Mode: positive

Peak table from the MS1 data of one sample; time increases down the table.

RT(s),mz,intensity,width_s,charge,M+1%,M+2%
906,522.511,3.0e1,11,-,-,-
906,512.526,2.3e1,2,-,-,-
906,646.638,2.0e1,8,-,-,-
906,616.596,1.6e1,3,-,-,-
906,670.622,1.5e1,6,-,-,-
906,612.661,1.0e1,5,-,-,-
906,507.282,4.3e1,5,-,-,-
906,562.539,3.8e1,8,-,-,-
906,284.923,3.4e1,6,-,-,-
906,470.482,1.5e1,6,-,-,-
906,688.685,1.4e1,4,-,-,-
906,178.993,1.3e1,4,-,-,-
907,144.987,4.7e1,12,-,-,-
907,510.506,3.6e1,3,-,-,-
907,113.971,2.7e1,9,-,-,-
907,638.660,1.9e1,4,-,-,-
907,154.974,1.8e1,9,-,-,-
907,536.526,3.6e1,13,-,-,-
907,566.571,3.2e1,3,-,-,-
907,590.578,2.7e1,5,-,-,-
907,602.580,2.0e1,4,-,-,-
907,182.197,1.8e1,14,-,-,-
907,124.970,1.3e1,10,-,-,-
907,102.129,1.0e1,4,-,-,-
907,505.275,9.5e0,4,-,-,-
908,523.507,1.9e1,14,-,-,-
908,111.283,1.7e1,9,-,-,-
908,656.616,1.4e1,6,-,-,-
908,302.985,1.2e1,4,-,-,-
908,109.522,1.1e1,16,-,-,-
908,241.892,3.6e1,27,-,-,-
908,622.638,2.4e1,15,-,-,-
908,146.986,2.4e1,9,-,-,-
908,577.555,1.6e1,3,-,-,-
908,586.539,1.4e1,4,-,-,-
908,443.349,1.2e1,5,-,-,-
909,582.610,3.3e1,6,-,-,-
909,522.502,3.2e1,4,-,-,-
909,572.516,2.2e1,9,-,-,-
909,156.997,2.2e1,20,-,-,-
909,593.592,1.8e1,7,-,-,-
909,246.889,1.2e1,5,-,-,-
909,649.664,1.2e1,5,-,-,-
909,507.491,1.0e1,4,-,-,-
909,101.510,3.9e1,30,-,-,-
909,539.552,1.8e1,8,-,-,-
909,609.620,1.8e1,7,-,-,-
909,567.595,1.7e1,5,-,-,-
909,839.518,1.4e1,3,-,-,-
909,617.589,9.8e0,4,-,-,-
909,619.454,9.1e0,3,-,-,-
909,131.534,8.1e0,4,-,-,-
910,138.983,3.6e1,16,-,-,-
910,496.497,2.9e1,5,-,-,-
910,648.647,2.5e1,8,-,-,-
910,652.676,2.0e1,9,-,-,-
910,659.642,1.3e1,6,-,-,-
910,111.280,1.3e1,13,-,-,-
910,524.526,3.1e1,6,-,-,-
910,580.592,3.1e1,10,-,-,-
910,510.500,3.0e1,4,-,-,-
910,453.793,2.9e1,12,-,-,-
910,553.558,1.6e1,5,-,-,-
910,302.902,1.5e1,6,-,-,-
910,101.969,1.4e1,15,-,-,-
911,158.971,2.5e1,8,-,-,-
911,541.215,2.1e1,7,-,-,-
911,494.818,1.7e1,7,-,-,-
911,692.712,1.7e1,3,-,-,-
911,619.613,1.4e1,11,-,-,-
911,601.549,1.2e1,3,-,-,-
911,124.091,8.1e0,8,-,-,-
911,582.601,2.7e1,5,-,-,-
911,646.636,2.4e1,4,-,-,-
911,537.529,1.9e1,6,-,-,-
911,509.495,1.7e1,4,-,-,-
911,258.915,1.6e1,4,-,-,-
911,630.612,1.6e1,4,-,-,-
911,873.442,1.6e1,5,-,-,-
911,661.646,1.3e1,4,-,-,-
911,928.260,9.1e0,4,-,-,-
912,550.547,3.4e1,7,-,-,-
912,606.595,3.1e1,8,-,-,-
912,622.636,3.1e1,4,-,-,-
912,113.970,2.8e1,4,-,-,-
912,688.682,1.5e1,4,-,-,-
912,636.645,2.2e1,9,-,-,-
913,114.019,3.1e1,15,-,-,-
913,560.527,2.4e1,14,-,-,-
913,188.984,1.0e1,4,-,-,-
913,103.956,1.0e1,4,-,-,-
913,552.550,3.2e1,5,-,-,-
913,520.502,2.4e1,6,-,-,-
913,146.989,2.4e1,7,-,-,-
913,495.475,1.1e1,5,-,-,-
914,574.539,2.7e1,13,-,-,-
914,482.476,2.2e1,7,-,-,-
914,588.548,2.0e1,3,-,-,-
914,621.633,1.7e1,6,-,-,-
914,514.537,1.5e1,6,-,-,-
914,555.454,1.2e1,4,-,-,-
914,508.501,3.1e1,4,-,-,-
914,256.919,2.5e1,6,-,-,-
914,635.651,1.8e1,6,-,-,-
914,577.565,1.7e1,5,-,-,-
914,677.676,1.5e1,3,-,-,-
914,555.567,1.4e1,4,-,-,-
914,521.494,1.4e1,10,-,-,-
914,140.958,1.3e1,3,-,-,-
914,399.319,1.0e1,7,-,-,-
914,447.267,1.0e1,7,-,-,-
915,284.917,4.5e1,18,-,-,-
915,117.965,2.7e1,30,-,-,-
915,114.020,2.6e1,7,-,-,-
915,650.677,2.6e1,3,-,-,-
915,579.584,1.9e1,6,-,-,-
915,511.515,1.6e1,4,-,-,-
915,597.625,1.6e1,6,-,-,-
915,674.651,1.5e1,6,-,-,-
915,413.289,1.2e1,4,-,-,-
915,817.532,9.1e0,5,-,-,-
915,240.890,9.1e0,5,-,-,-
915,610.625,2.6e1,9,-,-,-
915,648.658,2.3e1,5,-,-,-
915,702.687,1.3e1,7,-,-,-
915,109.525,1.2e1,9,-,-,-
915,497.501,1.0e1,4,-,-,-
916,113.520,1.6e1,21,-,-,-
916,621.617,2.0e1,8,-,-,-
916,678.704,1.9e1,6,-,-,-
916,549.527,1.8e1,4,-,-,-
916,589.248,1.7e1,4,1,53,-
916,704.691,1.6e1,10,-,-,-
916,647.630,1.4e1,3,-,-,-
916,718.718,1.3e1,6,-,-,-
916,712.682,1.1e1,4,-,-,-
917,522.510,3.9e1,13,-,-,-
917,100.962,2.5e1,16,-,-,-
917,539.548,2.2e1,5,-,-,-
917,528.546,1.9e1,6,-,-,-
917,686.670,1.8e1,6,-,-,-
917,765.502,1.5e1,4,-,-,-
917,839.516,1.5e1,5,-,-,-
917,623.645,1.5e1,7,-,-,-
917,834.546,1.3e1,5,-,-,-
917,142.995,4.0e1,21,-,-,-
917,644.620,2.4e1,5,-,-,-
917,618.601,2.3e1,4,-,-,-
917,619.608,2.2e1,4,-,-,-
918,520.494,2.6e1,5,-,-,-
918,527.541,1.3e1,7,-,-,-
918,694.730,1.1e1,4,-,-,-
918,245.890,3.9e1,7,-,-,-
918,146.986,3.0e1,7,-,-,-
918,607.605,2.5e1,5,-,-,-
918,551.540,2.1e1,11,-,-,-
918,523.501,1.9e1,6,-,-,-
918,163.994,1.4e1,5,-,-,-
918,102.509,1.3e1,9,-,-,-
918,112.089,1.3e1,7,-,-,-
918,110.522,9.6e0,12,-,-,-
919,564.555,4.7e1,6,-,-,-
919,632.618,2.7e1,5,-,-,-
919,372.113,2.4e1,4,-,-,-
919,244.896,2.1e1,5,-,-,-
919,556.580,1.9e1,8,-,-,-
919,672.647,1.8e1,6,-,-,-
919,659.655,1.7e1,3,-,-,-
919,760.570,1.6e1,4,-,-,-
919,630.612,3.0e1,5,-,-,-
919,572.497,2.3e1,7,-,-,-
919,600.563,2.0e1,4,-,-,-
919,593.599,1.7e1,6,-,-,-
919,492.466,1.7e1,3,-,-,-
919,137.969,1.6e1,22,-,-,-
919,718.735,1.4e1,6,-,-,-
919,484.388,1.1e1,11,-,-,-
919,498.396,8.4e0,7,-,-,-
920,592.581,4.1e1,7,-,-,-
920,101.012,3.7e1,23,-,-,-
920,646.640,2.6e1,4,-,-,-
920,591.584,2.1e1,5,-,-,-
920,500.528,1.3e1,4,-,-,-
920,522.516,3.9e1,4,-,-,-
920,571.487,2.3e1,6,-,-,-
920,518.478,2.1e1,5,-,-,-
920,494.470,2.1e1,5,-,-,-
920,535.526,2.0e1,7,-,-,-
920,244.891,1.9e1,4,-,-,-
920,178.996,1.3e1,6,-,-,-
920,147.947,1.3e1,5,-,-,-
920,599.419,7.5e0,4,-,-,-
921,538.538,4.6e1,6,-,-,-
921,794.592,4.6e1,11,-,-,-
921,618.614,2.8e1,4,-,-,-
921,182.196,1.8e1,3,-,-,-
921,566.573,3.6e1,8,-,-,-
921,636.654,3.1e1,5,-,-,-
921,494.481,2.5e1,5,-,-,-
921,553.564,2.2e1,7,-,-,-
921,662.674,2.0e1,9,-,-,-
921,575.545,1.9e1,16,-,-,-
921,473.366,8.1e0,5,-,-,-
922,622.632,4.0e1,10,-,-,-
922,338.351,3.5e1,10,-,-,-
922,568.584,3.5e1,3,-,-,-
922,563.540,2.6e1,10,-,-,-
922,605.588,2.0e1,10,-,-,-
922,706.717,1.7e1,4,-,-,-
922,684.655,1.5e1,3,-,-,-
922,470.475,1.2e1,4,-,-,-
922,224.998,1.1e1,4,-,-,-
922,540.448,1.0e1,5,-,-,-
922,610.640,3.3e1,13,-,-,-
922,453.789,2.8e1,12,-,-,-
922,158.969,2.7e1,5,-,-,-
922,642.604,1.5e1,5,-,-,-
922,556.471,1.4e1,4,-,-,-
922,163.999,1.3e1,7,-,-,-
922,102.130,1.2e1,6,-,-,-
922,557.493,1.0e1,6,-,-,-
922,516.456,8.5e0,5,-,-,-
922,341.268,8.1e0,5,-,-,-
923,524.527,4.6e1,14,-,-,-
923,795.590,3.1e1,3,-,-,-
923,114.019,2.6e1,4,-,-,-
923,167.994,1.6e1,13,-,-,-
923,542.564,1.5e1,8,-,-,-
923,665.674,1.3e1,4,-,-,-
923,714.667,1.3e1,2,-,-,-
923,105.959,9.1e0,4,-,-,-
923,795.577,2.7e1,10,-,-,-
923,509.495,2.1e1,5,-,-,-
923,558.509,2.1e1,4,-,-,-
923,111.281,1.1e1,4,-,-,-
924,590.568,3.6e1,6,-,-,-
924,554.573,3.3e1,8,-,-,-
924,560.520,3.0e1,5,-,-,-
924,588.562,3.0e1,12,-,-,-
924,620.615,2.8e1,5,-,-,-
924,544.496,2.0e1,22,-,-,-
924,690.696,1.8e1,3,-,-,-
924,555.566,1.6e1,4,-,-,-
924,124.969,1.5e1,8,-,-,-
924,601.553,1.3e1,6,-,-,-
924,485.510,1.1e1,6,-,-,-
924,126.966,9.6e0,5,-,-,-
924,564.560,4.7e1,5,-,-,-
924,548.522,3.8e1,13,-,-,-
924,615.511,3.3e1,7,-,-,-
924,636.646,2.9e1,4,-,-,-
924,498.507,2.3e1,3,-,-,-
924,649.650,2.1e1,9,-,-,-
924,157.001,2.1e1,9,-,-,-
924,478.445,1.3e1,18,-,-,-
924,705.654,1.0e1,4,-,-,-
924,339.356,8.1e0,5,-,-,-
925,550.547,4.1e1,3,-,-,-
925,596.616,3.3e1,12,-,-,-
925,508.497,3.2e1,7,-,-,-
925,658.626,2.8e1,5,-,-,-
925,623.641,2.4e1,5,-,-,-
925,639.182,1.0e1,5,-,-,-
925,524.518,4.6e1,10,-,-,-
925,800.558,3.3e1,6,-,-,-
925,549.525,2.5e1,7,-,-,-
925,547.505,2.1e1,5,-,-,-
925,535.513,1.9e1,5,-,-,-
925,417.246,1.7e1,4,-,-,-
926,634.642,3.5e1,10,-,-,-
926,678.711,2.9e1,3,-,-,-
926,506.483,2.2e1,8,-,-,-
926,183.967,1.8e1,4,-,-,-
926,633.616,1.7e1,7,-,-,-
926,496.489,3.7e1,14,-,-,-
926,560.532,3.5e1,4,-,-,-
926,630.601,3.2e1,6,-,-,-
926,561.526,2.5e1,14,-,-,-
926,583.604,1.7e1,5,-,-,-
926,494.808,1.6e1,3,-,-,-
926,500.532,1.2e1,4,-,-,-
926,355.295,1.2e1,4,-,-,-
927,602.572,3.4e1,9,-,-,-
927,650.668,3.4e1,17,-,-,-
927,611.637,1.8e1,5,-,-,-
927,570.587,1.4e1,3,-,-,-
927,660.653,3.0e1,7,-,-,-
927,453.799,2.5e1,6,-,-,-
927,154.976,1.8e1,6,-,-,-
927,480.461,1.7e1,4,-,-,-
927,240.893,8.1e0,2,-,-,-
928,145.960,4.3e1,23,-,-,-
928,618.604,3.7e1,11,-,-,-
928,494.484,1.9e1,8,-,-,-
928,645.617,1.7e1,7,-,-,-
928,800.531,3.1e1,4,-,-,-
928,628.594,2.7e1,5,-,-,-
928,656.633,1.8e1,4,-,-,-
928,527.546,1.7e1,6,-,-,-
928,963.609,1.0e1,3,-,-,-
928,110.523,7.1e0,3,-,-,-
929,620.622,4.4e1,13,-,-,-
929,510.502,3.9e1,9,-,-,-
929,567.566,3.7e1,7,-,-,-
929,652.676,2.9e1,4,-,-,-
929,619.604,2.5e1,8,-,-,-
929,644.628,2.1e1,4,-,-,-
929,103.961,1.8e1,17,-,-,-
929,639.659,1.5e1,4,-,-,-
929,507.484,1.4e1,5,-,-,-
929,566.574,4.9e1,5,-,-,-
929,548.525,4.3e1,4,-,-,-
929,540.560,4.0e1,4,1,55,-
929,508.487,2.9e1,11,-,-,-
929,498.515,2.7e1,5,-,-,-
929,676.686,2.6e1,7,-,-,-
929,642.615,2.4e1,6,-,-,-
929,690.701,1.5e1,3,-,-,-
929,680.714,1.5e1,5,-,-,-
929,601.555,1.5e1,4,-,-,-
929,109.523,1.1e1,7,-,-,-
930,284.914,3.8e1,5,-,-,-
930,607.613,3.1e1,3,-,-,-
930,633.629,2.4e1,6,-,-,-
930,241.894,2.3e1,8,-,-,-
930,523.513,2.3e1,4,-,-,-
930,112.091,1.5e1,10,-,-,-
930,470.478,1.4e1,7,-,-,-
930,675.667,1.3e1,5,-,-,-
931,574.541,3.9e1,21,-,-,-
931,597.626,2.1e1,4,-,-,-
931,715.204,2.0e1,8,-,-,-
931,573.529,1.6e1,3,-,-,-
931,596.613,3.8e1,14,-,-,-
931,648.657,3.4e1,5,-,-,-
931,614.565,2.8e1,6,-,-,-
931,569.594,2.4e1,4,-,-,-
931,357.271,1.8e1,8,-,-,-
931,427.314,8.1e0,4,-,-,-
932,634.625,4.1e1,6,-,-,-
932,582.600,3.9e1,16,-,-,-
932,565.558,3.2e1,23,-,-,-
932,638.667,3.0e1,5,-,-,-
932,673.639,1.9e1,3,-,-,-
932,604.591,4.7e1,15,-,-,-
932,510.511,3.5e1,5,-,-,-
932,652.686,2.6e1,4,-,-,-
932,113.969,2.1e1,12,-,-,-
932,484.495,2.0e1,4,-,-,-
932,140.966,1.9e1,5,-,-,-
932,716.689,1.8e1,4,-,-,-
932,105.959,1.4e1,2,-,-,-
932,452.400,8.1e0,4,-,-,-
932,513.527,8.1e0,4,-,-,-
933,525.522,2.8e1,9,-,-,-
933,591.570,2.8e1,12,-,-,-
933,506.469,2.5e1,4,-,-,-
933,284.921,2.5e1,6,-,-,-
933,523.502,2.2e1,4,-,-,-
933,570.486,2.1e1,7,-,-,-
933,539.531,2.0e1,4,-,-,-
933,651.673,1.9e1,5,-,-,-
933,504.465,1.3e1,4,-,-,-
933,339.346,1.1e1,4,-,-,-
933,608.625,3.8e1,5,-,-,-
933,618.595,3.5e1,4,-,-,-
933,498.507,3.2e1,4,-,-,-
933,672.656,2.5e1,8,-,-,-
933,156.998,1.5e1,3,-,-,-
933,102.131,1.4e1,6,-,-,-
933,500.514,1.2e1,7,-,-,-
934,522.512,4.7e1,13,-,-,-
934,636.647,3.8e1,4,-,-,-
934,664.668,3.3e1,6,-,-,-
934,520.495,3.0e1,6,-,-,-
934,553.561,2.8e1,13,-,-,-
934,666.699,2.6e1,9,-,-,-
934,535.507,2.0e1,4,-,-,-
934,544.492,1.9e1,4,-,-,-
934,706.717,1.6e1,7,-,-,-
934,244.890,1.3e1,10,-,-,-
934,694.726,1.2e1,5,-,-,-
934,540.557,4.5e1,26,-,-,-
934,526.541,4.2e1,31,-,-,-
934,610.627,3.5e1,10,-,-,-
934,577.558,3.3e1,14,-,-,-
934,532.487,2.6e1,4,-,-,-
934,555.576,2.2e1,6,-,-,-
934,453.791,2.2e1,12,-,-,-
934,509.487,2.1e1,5,-,-,-
934,589.548,2.0e1,5,-,-,-
934,113.520,1.3e1,10,-,-,-
934,730.711,1.2e1,6,-,-,-
934,149.028,1.0e1,5,-,-,-
935,245.885,3.0e1,4,-,-,-
935,595.614,2.9e1,8,-,-,-
935,581.596,2.4e1,8,-,-,-
935,702.703,2.0e1,4,-,-,-
935,631.612,1.9e1,7,-,-,-
935,527.551,1.5e1,3,-,-,-
